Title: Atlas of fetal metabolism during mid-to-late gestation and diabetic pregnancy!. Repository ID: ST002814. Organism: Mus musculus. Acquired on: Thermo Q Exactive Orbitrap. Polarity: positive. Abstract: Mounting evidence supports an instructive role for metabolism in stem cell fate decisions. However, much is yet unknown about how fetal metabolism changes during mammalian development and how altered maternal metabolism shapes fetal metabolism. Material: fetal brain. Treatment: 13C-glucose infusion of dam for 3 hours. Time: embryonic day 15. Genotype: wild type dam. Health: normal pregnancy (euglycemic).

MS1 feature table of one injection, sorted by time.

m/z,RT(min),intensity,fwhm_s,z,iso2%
135.0663,22.20,4.2e4,204,-,-
163.0288,22.20,2.4e4,216,-,-
168.0432,22.20,1.1e4,222,-,-
274.9582,22.20,7.7e3,164,-,-
161.0915,22.20,4.0e3,14,-,-
173.0164,22.27,2.9e4,167,-,-
195.9765,22.27,1.9e4,117,-,-
269.0034,22.27,1.7e4,163,-,-
167.0462,22.27,1.0e4,212,-,-
403.9361,22.27,9.0e3,143,-,-
419.9134,22.27,7.0e3,139,-,-
183.0973,22.27,5.9e3,157,-,-
191.0269,22.27,4.9e3,90,-,-
96.0238,22.27,4.6e3,59,-,-
227.0617,22.27,4.5e3,41,-,-
172.1093,22.27,4.3e3,45,-,-
186.0447,22.27,3.9e3,28,-,-
375.9003,22.27,3.8e3,34,-,-
198.0964,22.32,1.2e4,149,-,-
143.0299,22.32,6.6e3,205,-,-
258.9276,22.32,4.0e3,28,-,-
260.9965,22.37,8.0e3,157,-,-
174.0128,22.37,7.6e3,146,-,-
118.0500,22.37,5.6e3,202,-,-
281.9693,22.37,5.5e3,129,-,-
262.1232,22.37,4.9e3,38,-,-
312.9988,22.37,4.7e3,111,-,-
104.0425,22.37,4.1e3,115,-,-
294.0549,22.37,4.0e3,41,-,-
182.0231,22.44,6.8e4,215,-,-
212.0682,22.44,1.1e4,31,-,-
359.9204,22.44,9.3e3,153,-,-
437.9231,22.44,6.8e3,139,-,-
275.9558,22.44,4.7e3,139,-,-
139.0175,22.49,1.3e5,205,1,-
166.0639,22.49,1.9e4,208,-,-
125.0192,22.49,5.9e3,139,-,-
182.0283,22.49,5.9e3,160,-,-
84.0447,22.49,5.3e3,209,-,-
166.0456,22.55,8.3e4,222,-,-
141.0504,22.55,4.8e4,201,-,-
291.0673,22.55,1.8e4,156,-,-
140.9967,22.55,1.8e4,205,-,-
212.1109,22.55,1.3e4,249,-,-
282.9719,22.55,1.3e4,142,-,-
260.9111,22.55,5.8e3,136,-,-
82.0141,22.55,5.8e3,115,-,-
100.0244,22.55,5.4e3,115,-,-
205.1176,22.55,4.5e3,21,-,-
136.9494,22.60,2.2e4,156,-,-
197.0083,22.60,1.3e4,136,-,-
212.0717,22.60,1.3e4,37,-,-
239.9632,22.60,1.3e4,146,-,-
304.9355,22.60,7.7e3,146,-,-
202.9210,22.66,4.8e4,160,-,-
186.9434,22.66,4.7e4,163,-,-
137.9834,22.66,4.6e4,163,-,-
122.0061,22.66,4.0e4,163,1,-
97.9915,22.66,3.9e4,191,-,-
162.9285,22.66,3.9e4,163,-,-
120.9721,22.66,3.7e4,163,-,-
203.9551,22.66,2.9e4,163,-,-
274.0558,22.66,2.2e4,149,-,-
290.0334,22.66,2.0e4,146,-,-
275.0898,22.66,1.8e4,159,-,-
163.0323,22.66,1.5e4,167,-,-
96.9574,22.66,1.5e4,163,-,-
268.8923,22.66,1.2e4,160,-,-
200.9314,22.66,9.3e3,111,-,-
356.0043,22.66,8.8e3,153,-,-
340.0276,22.66,6.6e3,122,-,-
292.9068,22.66,4.7e3,52,-,-
217.0812,22.66,4.7e3,97,-,-
128.9532,22.72,9.1e4,180,-,-
212.1752,22.72,8.1e4,17,-,-
234.9171,22.72,1.0e4,51,-,-
340.0397,22.72,8.6e3,31,-,-
212.0859,22.77,6.9e4,54,-,-
256.0579,22.77,4.0e4,180,-,-
212.0153,22.77,3.5e4,20,-,-
418.8914,22.77,2.4e4,173,-,-
284.1955,22.77,1.6e4,30,-,-
212.0327,22.77,1.6e4,166,-,-
126.0523,22.77,1.6e4,37,-,-
166.9744,22.77,1.2e4,110,-,-
296.0502,22.77,1.1e4,41,-,-
202.0679,22.77,1.0e4,160,-,-
150.0756,22.77,7.9e3,222,-,-
351.9358,22.83,4.2e4,173,-,-
304.2469,22.83,4.2e4,27,-,-
374.9017,22.83,2.5e4,173,-,-
438.3769,22.83,1.8e4,27,-,-
394.3512,22.83,1.6e4,30,-,-
452.8795,22.83,1.5e4,30,-,-
173.1279,22.83,1.5e4,225,-,-
257.2211,22.83,1.4e4,17,-,-
482.4031,22.83,1.3e4,17,-,-
107.0703,22.83,1.3e4,622,-,-
287.2205,22.83,1.1e4,23,-,-
364.3405,22.83,1.1e4,13,-,-
408.3666,22.83,1.1e4,20,-,-
316.1869,22.83,1.1e4,13,-,-
194.0975,22.83,9.9e3,41,-,-
452.3926,22.83,9.4e3,13,-,-
380.3354,22.83,9.3e3,17,-,-
380.2994,22.83,8.8e3,13,-,-
399.2486,22.83,7.8e3,13,-,-
117.0658,22.83,7.5e3,229,-,-
242.1742,22.83,7.3e3,37,-,-
279.1579,22.89,2.2e5,23,1,-
290.2677,22.89,1.5e5,20,1,-
149.0229,22.89,1.5e5,23,1,-
447.9127,22.89,1.2e5,17,-,-
432.2362,22.89,1.1e5,20,1,-
449.9098,22.89,9.1e4,17,-,-
212.0837,22.89,7.4e4,215,-,-
432.8834,22.89,7.2e4,17,-,-
445.9158,22.89,6.2e4,17,-,-
415.2096,22.89,6.0e4,23,1,-
205.0853,22.89,4.8e4,23,-,-
295.2368,22.89,4.5e4,20,-,-
212.1027,22.89,4.3e4,110,-,-
258.2416,22.89,3.6e4,23,-,-
451.9068,22.89,3.6e4,17,-,-
346.9804,22.89,3.6e4,170,-,-
315.2516,22.89,3.4e4,23,-,-
223.0956,22.89,3.4e4,23,-,-
332.2780,22.89,3.3e4,23,-,-
353.2646,22.89,2.9e4,17,-,-
300.2884,22.89,2.9e4,20,-,-
318.2988,22.89,2.8e4,23,-,-
212.0806,22.89,2.6e4,159,-,-
288.2520,22.89,2.6e4,20,-,-
423.2474,22.89,2.5e4,27,-,-
381.2956,22.89,2.5e4,17,-,-
86.0604,22.89,2.5e4,89,-,-
212.1079,22.89,2.3e4,201,-,-
375.9358,22.89,2.3e4,27,-,-
267.2054,22.89,2.3e4,17,-,-
212.1381,22.89,2.3e4,37,-,-
222.1482,22.89,2.3e4,20,-,-
177.0541,22.89,2.2e4,23,-,-
212.0525,22.89,2.1e4,65,-,-
378.8990,22.89,2.1e4,177,-,-
350.3249,22.89,2.1e4,20,-,-
313.1889,22.89,2.0e4,23,-,-
316.2832,22.89,1.9e4,23,-,-
376.3405,22.89,1.8e4,17,-,-
286.2730,22.89,1.7e4,17,-,-
331.0008,22.89,1.7e4,23,-,-
335.1563,22.89,1.7e4,27,-,-
306.2988,22.89,1.7e4,20,-,-
249.1843,22.89,1.6e4,20,-,-
318.9375,22.89,1.6e4,30,-,-
161.0956,22.89,1.5e4,23,-,-
243.1368,22.89,1.5e4,30,-,-
262.2368,22.89,1.5e4,20,-,-
230.2103,22.89,1.5e4,20,-,-
545.9965,22.89,1.5e4,27,-,-
373.9435,22.89,1.5e4,163,-,-
348.3091,22.89,1.5e4,17,-,-
251.1266,22.89,1.4e4,13,-,-
255.2310,22.89,1.4e4,23,-,-
268.1894,22.89,1.3e4,20,-,-
246.1952,22.89,1.3e4,13,-,-
232.1898,22.89,1.3e4,20,-,-
213.1841,22.89,1.2e4,23,-,-
253.1899,22.89,1.2e4,17,-,-
240.1952,22.89,1.2e4,20,-,-
541.0413,22.89,1.0e4,34,-,-
311.9434,22.89,1.0e4,20,-,-
270.2781,22.89,9.6e3,17,-,-
421.1713,22.89,9.0e3,17,-,-
179.1060,22.89,8.8e3,41,-,-
171.1198,22.89,6.8e3,214,-,-
400.2425,22.94,2.1e5,30,1,-
238.1792,22.94,1.1e5,20,1,-
250.1792,22.94,9.5e4,23,1,-
278.2103,22.94,9.2e4,20,1,-
430.8862,22.94,9.1e4,17,-,-
212.0603,22.94,9.0e4,82,-,-
383.2160,22.94,8.1e4,30,-,-
158.1534,22.94,7.8e4,23,-,-
330.1685,22.94,4.9e4,27,-,-
272.2573,22.94,4.8e4,20,-,-
428.8893,22.94,4.7e4,17,-,-
315.1569,22.94,4.6e4,27,-,-
405.1979,22.94,4.6e4,23,1,-
200.1639,22.94,4.5e4,27,-,-
190.0492,22.94,3.8e4,30,-,-
214.1793,22.94,3.8e4,27,-,-
224.2001,22.94,3.6e4,20,-,-
406.2206,22.94,3.3e4,27,-,-
434.8803,22.94,3.1e4,17,-,-
244.2261,22.94,3.0e4,23,-,-
258.2053,22.94,3.0e4,23,-,-
256.2259,22.94,2.8e4,23,-,-
330.2160,22.94,2.8e4,23,-,-
231.1156,22.94,2.7e4,30,-,-
680.4774,22.94,2.7e4,20,1,-
211.1687,22.94,2.7e4,23,-,-
225.1952,22.94,2.5e4,23,-,-
297.1585,22.94,2.5e4,20,-,-
370.2321,22.94,2.2e4,27,-,-
216.1951,22.94,2.1e4,23,-,-
355.3666,22.94,2.0e4,20,-,-
353.2054,22.94,1.9e4,27,-,-
198.1848,22.94,1.8e4,20,-,-
299.2569,22.94,1.8e4,23,-,-
166.0858,22.94,1.8e4,34,-,-
177.1267,22.94,1.8e4,23,-,-
310.1998,22.94,1.7e4,23,-,-
219.0980,22.94,1.7e4,23,-,-
212.1354,22.94,1.7e4,96,-,-
162.1120,22.94,1.6e4,30,-,-
226.1791,22.94,1.6e4,27,-,-
328.2006,22.94,1.6e4,20,-,-
370.9804,22.94,1.6e4,30,-,-
313.9820,22.94,1.5e4,37,-,-
193.1581,22.94,1.5e4,23,-,-
122.0810,22.94,1.4e4,208,-,-
242.2104,22.94,1.3e4,20,-,-
286.2001,22.94,1.3e4,30,-,-
236.1633,22.94,1.3e4,17,-,-
201.1844,22.94,1.3e4,23,-,-
293.2209,22.94,1.3e4,20,-,-
453.9029,22.94,1.3e4,17,-,-
234.1845,22.94,1.2e4,23,-,-
283.2619,22.94,1.2e4,20,-,-
184.1328,22.94,1.2e4,30,-,-
201.1589,22.94,1.2e4,30,-,-
331.2000,22.94,1.1e4,20,-,-
208.1689,22.94,1.1e4,17,-,-
294.2052,22.94,1.1e4,17,-,-
269.1846,22.94,1.1e4,13,-,-
285.2157,22.94,1.0e4,13,-,-
91.0545,22.94,1.0e4,23,-,-
221.0163,22.94,9.8e3,201,-,-
241.2154,22.94,9.6e3,20,-,-
223.1683,22.94,9.3e3,17,-,-
171.0880,22.94,8.8e3,54,-,-
344.0330,22.94,8.5e3,20,-,-
224.1276,22.94,8.4e3,243,-,-
252.1947,22.94,7.7e3,13,-,-
135.0800,22.94,7.7e3,30,-,-
204.1590,22.94,7.2e3,44,-,-
237.1952,23.00,2.2e5,23,1,-
338.3402,23.00,1.5e5,20,1,-
249.1951,23.00,1.3e5,20,1,-
117.0698,23.00,9.6e4,23,-,-
256.2624,23.00,9.6e4,20,1,-
236.0727,23.00,6.6e4,27,-,-
212.1260,23.00,6.6e4,51,-,-
210.1848,23.00,5.3e4,20,-,-
200.2003,23.00,5.2e4,17,-,-
172.1690,23.00,4.0e4,20,-,-
220.1688,23.00,3.4e4,20,-,-
186.1847,23.00,3.3e4,20,-,-
242.2467,23.00,2.2e4,13,-,-
227.2110,23.00,2.2e4,34,-,-
223.1796,23.00,2.1e4,17,-,-
214.2159,23.00,2.1e4,17,-,-
194.1534,23.00,2.0e4,23,-,-
186.1483,23.00,2.0e4,37,-,-
396.9141,23.00,1.9e4,52,-,-
261.1585,23.00,1.8e4,27,-,-
251.1747,23.00,1.6e4,17,-,-
222.1842,23.00,1.6e4,17,-,-
156.1378,23.00,1.6e4,27,-,-
174.1483,23.00,1.5e4,27,-,-
241.0849,23.00,1.5e4,17,-,-
284.2937,23.00,1.4e4,34,-,-
144.1379,23.00,1.4e4,30,-,-
91.0538,23.00,1.3e4,30,-,-
388.2099,23.00,1.0e4,20,-,-
146.1171,23.00,1.0e4,34,-,-
170.1535,23.00,1.0e4,17,-,-
119.0854,23.00,9.8e3,23,-,-
147.0799,23.00,9.8e3,20,-,-
310.3090,23.00,8.6e3,13,-,-
112.0869,23.06,5.3e4,70,-,-
190.9567,23.06,4.7e4,20,-,-
188.9571,23.06,4.6e4,23,-,-
151.0861,23.06,3.8e4,27,-,-
181.1329,23.06,3.2e4,20,-,-
180.1013,23.06,2.8e4,27,-,-
236.2001,23.06,2.6e4,17,-,-
400.8860,23.06,1.9e4,37,-,-
391.9587,23.06,1.7e4,178,-,-
219.0466,23.06,1.7e4,20,-,-
230.1168,23.06,1.6e4,27,-,-
165.1017,23.06,1.5e4,27,-,-
226.1216,23.06,1.5e4,13,-,-
182.1170,23.06,1.1e4,27,-,-
154.1221,23.06,1.1e4,34,-,-
163.0748,23.06,1.0e4,27,-,-
168.1377,23.06,1.0e4,100,-,-
166.1222,23.06,9.9e3,20,-,-
164.1065,23.06,9.6e3,14,-,-
220.1323,23.11,1.2e5,17,1,-
202.1221,23.11,9.3e4,17,-,-
169.1330,23.11,6.7e4,27,-,-
181.1693,23.11,1.9e4,17,-,-
195.1850,23.11,1.7e4,14,-,-
162.0909,23.11,1.4e4,24,-,-
313.3197,23.11,8.3e3,21,-,-
125.1071,23.11,7.5e3,14,-,-
246.2417,23.16,2.1e5,17,1,-
212.0636,23.16,3.3e4,41,-,-
132.0764,23.16,2.4e4,93,-,-
158.0960,23.16,2.3e4,27,-,-
147.0759,23.16,1.8e4,117,-,-
226.1583,23.16,1.7e4,14,-,-
198.0907,23.16,1.1e4,14,-,-
139.1225,23.16,1.1e4,14,-,-
195.1125,23.16,1.1e4,31,-,-
250.1903,23.16,8.4e3,18,-,-
285.2886,23.16,5.8e3,18,-,-
196.1172,23.16,5.0e3,183,-,-
218.2106,23.22,7.2e4,21,1,-
122.0599,23.22,5.4e4,28,-,-
144.0803,23.22,1.4e4,21,-,-
164.9700,23.22,9.0e3,115,-,-
219.1483,23.22,7.6e3,64,-,-
217.0811,23.22,5.2e3,260,-,-
234.0902,23.22,5.2e3,25,-,-
166.9654,23.22,4.2e3,72,-,-
184.1690,23.28,1.9e4,38,-,-
138.0658,23.28,1.7e4,52,-,-
308.0896,23.28,1.7e4,82,-,-
614.5691,23.28,9.4e3,32,-,-
198.0546,23.28,8.0e3,14,-,-
642.5998,23.28,4.5e3,32,-,-
299.3041,23.28,4.2e3,115,-,-
188.9475,23.28,4.1e3,58,-,-
147.0548,23.34,5.5e3,25,-,-
240.0470,23.34,4.8e3,36,-,-
112.0505,23.34,4.1e3,44,-,-
270.3141,23.52,7.8e3,44,-,-
371.0276,23.52,4.9e3,87,-,-
186.9518,23.58,1.0e4,175,-,-
151.0320,23.58,6.5e3,26,-,-
298.3454,23.58,6.5e3,47,-,-
390.9620,23.58,3.9e3,105,-,-
193.0012,23.71,7.7e4,141,-,-
178.9856,23.71,4.2e4,129,-,-
242.2830,23.71,2.3e4,51,1,-
200.9674,23.71,1.5e4,178,-,-
180.9810,23.71,1.4e4,154,-,-
210.0276,23.71,1.2e4,141,-,-
169.0013,23.71,1.1e4,104,-,-
212.0238,23.71,5.2e3,116,-,-
126.0217,23.71,3.8e3,44,-,-
170.1536,23.71,3.6e3,47,-,-
214.2520,23.76,2.0e4,65,-,-
181.9964,23.76,9.1e3,119,-,-
202.9628,23.76,6.4e3,151,-,-
183.0169,23.76,4.1e3,40,-,-
135.0800,23.76,4.0e3,51,-,-
196.0121,23.82,1.3e4,144,-,-
207.0169,23.88,1.1e4,137,-,-
196.9943,23.88,4.0e3,83,-,-
194.0045,23.95,5.7e3,101,-,-
198.0074,23.95,4.9e3,108,-,-
214.9828,24.01,1.1e4,186,-,-
170.9968,24.01,4.2e3,69,-,-
361.2105,24.01,4.1e3,101,-,-
194.9966,24.06,3.0e4,141,-,-
209.0121,24.06,4.0e3,65,-,-
181.0137,24.06,3.9e3,58,-,-
315.1478,24.06,3.9e3,62,-,-
251.1265,24.06,3.7e3,65,-,-
244.2622,24.13,4.7e3,36,-,-
209.1934,24.25,4.6e3,126,-,-
300.9269,24.31,4.4e3,108,-,-
216.9784,24.31,4.0e3,76,-,-
495.9323,24.37,3.7e3,43,-,-
194.1532,24.43,1.2e4,54,-,-
212.0627,24.43,7.7e3,21,-,-
230.1297,24.43,5.0e3,36,-,-
243.1942,24.43,4.0e3,187,-,-
135.1164,24.55,6.8e3,245,-,-
170.0807,24.73,3.7e3,50,-,-
225.1835,24.91,4.4e3,50,-,-
258.2779,24.97,6.4e3,65,-,-
251.1264,24.97,4.1e3,22,-,-
239.1278,25.03,5.7e3,123,-,-
380.3351,25.03,4.0e3,144,-,-
164.1357,25.03,3.9e3,61,-,-
468.3871,25.03,3.7e3,101,-,-
212.0117,25.09,3.2e4,58,-,-
138.0909,25.09,4.0e3,115,-,-
327.0762,25.09,3.9e3,25,-,-
253.1467,25.09,3.8e3,76,-,-
247.2255,25.09,3.8e3,54,-,-
171.0527,25.15,1.0e4,93,-,-
231.1579,25.15,4.0e3,133,-,-
409.2425,25.21,7.6e3,225,-,-
171.1198,25.21,7.3e3,33,-,-
212.0703,25.21,6.2e3,51,-,-
